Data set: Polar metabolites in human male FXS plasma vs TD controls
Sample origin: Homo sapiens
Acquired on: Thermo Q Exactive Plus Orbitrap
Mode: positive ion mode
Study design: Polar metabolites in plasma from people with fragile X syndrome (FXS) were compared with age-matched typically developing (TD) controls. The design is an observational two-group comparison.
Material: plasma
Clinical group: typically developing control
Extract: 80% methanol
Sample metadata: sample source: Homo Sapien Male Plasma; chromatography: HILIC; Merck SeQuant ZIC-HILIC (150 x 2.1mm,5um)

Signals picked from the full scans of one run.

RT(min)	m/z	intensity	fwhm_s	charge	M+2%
2.88	182.069	9.5e4	14	-	-
2.88	112.039	5.7e4	20	-	-
2.90	178.114	1.9e5	40	-	-
2.90	183.113	1.7e5	64	-	-
2.90	225.036	1.1e5	14	-	-
2.90	222.098	8.1e4	17	-	-
2.90	123.080	7.0e4	26	-	-
2.90	239.248	6.4e4	23	-	-
2.90	139.098	5.0e4	9	-	-
2.90	123.066	4.8e4	11	-	-
2.92	140.070	7.8e4	10	-	-
2.92	200.058	7.6e4	83	-	-
2.92	256.154	7.4e4	34	-	-
2.92	212.139	6.1e4	23	-	-
2.92	111.044	5.1e4	13	-	-
2.92	202.143	5.1e4	10	-	-
2.95	275.038	2.1e5	27	-	-
2.95	171.185	1.5e5	29	-	-
2.95	261.121	1.2e5	56	-	-
2.95	240.142	8.7e4	60	-	-
2.95	208.108	7.4e4	32	-	-
2.95	75.056	6.5e4	24	-	-
2.95	628.601	5.5e4	13	-	-
2.95	184.144	5.3e4	16	-	-
2.97	136.076	1.1e5	57	-	-
2.97	566.182	6.7e4	14	-	-
3.00	130.050	4.7e5	36	-	-
3.00	105.034	4.6e5	26	-	-
3.00	118.065	4.0e5	22	-	-
3.00	152.070	2.7e5	50	-	-
3.00	181.061	1.3e5	26	-	-
3.00	245.095	8.0e4	14	-	-
3.02	213.123	3.7e5	36	-	-
3.02	180.065	3.4e5	27	-	-
3.02	303.074	1.3e5	34	-	-
3.02	224.029	1.2e5	20	-	-
3.02	249.144	9.2e4	56	-	-
3.02	193.155	7.8e4	7	-	-
3.02	310.176	7.6e4	27	-	-
3.02	145.108	5.1e4	9	-	-
3.04	182.081	8.8e4	30	-	-
3.04	140.070	8.4e4	13	-	-
3.04	175.108	6.0e4	30	-	-
3.07	129.066	2.0e5	98	-	-
3.07	150.128	1.8e5	40	-	-
3.07	420.159	8.0e4	46	-	-
3.07	118.091	7.0e4	19	-	-
3.07	177.095	6.7e4	109	-	-
3.07	122.086	6.3e4	11	-	-
3.07	208.154	6.2e4	14	-	-
3.07	168.149	5.7e4	7	-	-
3.07	185.103	5.2e4	10	-	-
3.09	108.081	7.5e4	98	-	-
3.09	206.154	6.1e4	33	-	-
3.12	190.050	3.2e5	24	-	-
3.12	148.116	9.9e4	115	-	-
3.12	178.147	7.4e4	14	-	-
3.12	176.070	7.3e4	26	-	-
3.12	165.066	6.4e4	67	-	-
3.12	209.128	6.1e4	20	-	-
3.12	152.057	5.5e4	13	-	-
3.12	167.101	5.4e4	19	-	-
3.14	204.087	1.0e5	126	-	-
3.14	122.077	7.0e4	22	-	-
3.14	182.084	6.6e4	16	-	-
3.14	119.060	6.4e4	60	-	-
3.14	160.062	6.4e4	29	-	-
3.14	245.149	6.4e4	19	-	-
3.14	135.055	4.8e4	23	-	-
3.14	103.087	4.1e4	7	-	-
3.16	124.052	7.2e4	29	-	-
3.16	146.060	6.3e4	16	-	-
3.16	241.203	5.8e4	32	-	-
3.16	122.060	5.7e4	33	-	-
3.16	150.112	5.6e4	27	-	-
3.19	178.129	2.7e5	56	-	-
3.19	186.068	2.4e5	27	-	-
3.19	235.119	1.7e5	19	-	-
3.19	174.112	1.3e5	39	-	-
3.19	220.108	7.4e4	33	-	-
3.19	310.114	6.7e4	43	-	-
3.19	196.108	6.3e4	49	-	-
3.19	134.071	5.9e4	24	-	-
3.19	205.097	5.7e4	11	-	-
3.19	548.539	4.6e4	16	-	-
3.21	170.054	3.0e5	26	-	-
3.21	228.097	1.1e5	27	-	-
3.21	247.107	1.0e5	34	-	-
3.21	232.083	6.3e4	19	-	-
3.21	787.667	4.3e4	11	-	-
3.24	136.039	5.1e5	14	-	-
3.24	177.066	3.7e5	17	-	-
3.24	248.091	1.3e5	37	-	-
3.24	175.048	1.2e5	16	-	-
3.24	248.077	5.7e4	16	-	-
3.24	87.044	5.3e4	23	-	-
3.26	158.129	2.0e5	128	-	-
3.26	190.086	1.7e5	17	-	-
3.26	130.065	1.5e5	14	-	-
3.26	97.040	9.0e4	26	-	-
